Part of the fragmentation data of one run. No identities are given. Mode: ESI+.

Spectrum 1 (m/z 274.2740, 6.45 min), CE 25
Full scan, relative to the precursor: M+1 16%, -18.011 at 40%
268.830 2
274.274 100

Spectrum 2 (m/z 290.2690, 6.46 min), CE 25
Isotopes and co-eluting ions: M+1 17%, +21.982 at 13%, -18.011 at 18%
90.977 10
118.951 7
173.146 6
242.248 23
250.967 6
290.267 100

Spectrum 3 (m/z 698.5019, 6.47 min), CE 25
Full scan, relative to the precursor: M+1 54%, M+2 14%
119.086 100
129.055 5
653.439 4

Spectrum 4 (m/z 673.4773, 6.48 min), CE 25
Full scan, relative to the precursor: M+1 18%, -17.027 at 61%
119.086 100
120.089 54
121.093 11
349.366 4

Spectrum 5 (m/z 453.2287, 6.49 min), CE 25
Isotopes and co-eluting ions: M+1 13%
75.008 3
76.434 4
82.454 4
86.662 3
97.482 16
102.128 100
127.176 3

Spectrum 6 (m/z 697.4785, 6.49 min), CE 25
119.086 100
120.089 3
129.055 3
653.442 5

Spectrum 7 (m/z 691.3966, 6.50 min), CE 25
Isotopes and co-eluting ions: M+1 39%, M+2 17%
184.074 4
281.875 1
467.319 1
610.131 1
691.397 100

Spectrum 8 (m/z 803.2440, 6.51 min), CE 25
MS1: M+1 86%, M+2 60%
77.954 11
158.099 11
184.074 100
185.077 12
211.002 10
212.162 9
264.245 10
339.289 18
702.255 12

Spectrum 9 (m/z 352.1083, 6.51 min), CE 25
102.128 100
119.086 4
297.704 4

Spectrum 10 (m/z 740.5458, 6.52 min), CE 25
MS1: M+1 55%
88.113 100
119.086 4

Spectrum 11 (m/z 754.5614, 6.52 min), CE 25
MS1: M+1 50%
85.102 4
102.128 100
119.086 14

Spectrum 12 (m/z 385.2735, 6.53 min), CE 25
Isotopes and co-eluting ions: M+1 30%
79.055 70
81.071 63
83.050 15
85.029 15
91.055 49
93.070 73
95.086 57
105.070 58
107.086 34
109.102 24
111.044 17
117.070 22
119.086 41
121.102 15
129.055 28
129.070 18
131.086 34
133.101 26
159.117 17
173.133 13
195.170 14
385.272 100

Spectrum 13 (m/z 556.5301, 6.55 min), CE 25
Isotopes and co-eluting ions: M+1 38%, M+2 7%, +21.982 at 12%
88.076 1
89.060 1
133.086 1
256.263 29
283.265 3
538.518 3
556.530 100

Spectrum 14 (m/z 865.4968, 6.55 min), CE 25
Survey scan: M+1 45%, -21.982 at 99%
83.098 1
120.077 1
124.938 3
176.993 3
198.977 1
249.231 1
373.212 2
391.432 2
463.218 7
481.231 8
509.204 13
527.215 8
844.901 1
865.496 100

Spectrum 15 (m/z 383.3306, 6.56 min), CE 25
77.568 6
79.385 7
82.569 6
97.480 9
97.485 8
126.355 5
156.095 6
233.725 6
268.472 7
370.793 8
383.331 100

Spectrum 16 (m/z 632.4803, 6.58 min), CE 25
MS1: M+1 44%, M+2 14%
97.482 3
102.128 100

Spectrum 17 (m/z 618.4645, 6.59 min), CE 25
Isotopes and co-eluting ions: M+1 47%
88.113 100
117.056 4
131.837 4
136.977 3
146.050 4
336.410 4

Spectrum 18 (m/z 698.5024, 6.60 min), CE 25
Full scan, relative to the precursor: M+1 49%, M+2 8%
111.044 3
119.086 100
129.055 4
653.438 3

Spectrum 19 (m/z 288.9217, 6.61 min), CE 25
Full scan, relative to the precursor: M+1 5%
90.977 100
97.482 26
154.678 5
220.935 46

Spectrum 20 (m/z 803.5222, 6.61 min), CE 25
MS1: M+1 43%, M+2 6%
79.110 8
95.086 12
95.931 7
184.074 68
185.077 12
275.973 8
339.289 100
385.270 11
519.474 9
625.843 8

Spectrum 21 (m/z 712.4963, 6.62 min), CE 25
119.086 100
184.073 16
203.008 14
329.322 12
336.069 16
361.409 15
580.460 18
580.542 29
580.623 16

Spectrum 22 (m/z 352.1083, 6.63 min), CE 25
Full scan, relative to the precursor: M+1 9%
95.748 3
97.481 10
97.486 4
97.630 3
102.128 100
138.279 3
156.923 3
163.624 3

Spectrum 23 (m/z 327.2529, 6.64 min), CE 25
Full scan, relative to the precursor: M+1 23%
81.071 34
83.086 41
89.060 65
95.086 54
109.101 42
127.112 56
217.195 47
225.222 33
294.366 32
327.252 100

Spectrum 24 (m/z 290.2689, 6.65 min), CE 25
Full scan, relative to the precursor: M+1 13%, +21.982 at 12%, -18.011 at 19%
136.895 5
242.248 13
290.268 100

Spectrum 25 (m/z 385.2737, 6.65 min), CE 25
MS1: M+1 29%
79.055 49
81.071 36
91.055 35
93.070 53
95.086 25
105.071 28
107.086 27
117.070 24
119.086 35
121.101 19
131.086 23
145.101 17
201.935 13
288.106 12
385.273 100

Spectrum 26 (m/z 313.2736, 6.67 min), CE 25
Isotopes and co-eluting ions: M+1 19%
95.086 22
241.134 15
311.113 14
313.273 100

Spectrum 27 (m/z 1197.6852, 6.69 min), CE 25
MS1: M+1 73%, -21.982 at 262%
132.987 7
226.070 4
336.067 100
704.545 4
884.607 43
1179.674 16
1197.683 45

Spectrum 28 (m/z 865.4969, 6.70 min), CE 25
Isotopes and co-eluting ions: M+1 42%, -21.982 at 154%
129.173 3
138.183 3
184.075 4
463.220 63
481.230 4
509.205 66
699.142 3
865.496 100

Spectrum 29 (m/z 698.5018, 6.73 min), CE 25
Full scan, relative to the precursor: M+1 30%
119.086 100
119.847 7
129.055 11
225.066 8
245.981 7
302.077 7
348.667 8

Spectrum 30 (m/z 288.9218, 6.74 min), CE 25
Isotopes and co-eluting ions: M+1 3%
76.362 4
82.637 5
90.977 100
95.270 5
97.481 4
209.288 5
220.935 37
222.997 5

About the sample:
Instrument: Thermo Q Exactive Orbitrap
Sample: method: positive ion mode; run type: pooled QC; chromatography: Reversed phase; ACQUITY UPLC CSH C18 (150 x 2.1mm,1.7um); sample source: Renal cancer cells (RCC4) Factor Value[Ion
Title: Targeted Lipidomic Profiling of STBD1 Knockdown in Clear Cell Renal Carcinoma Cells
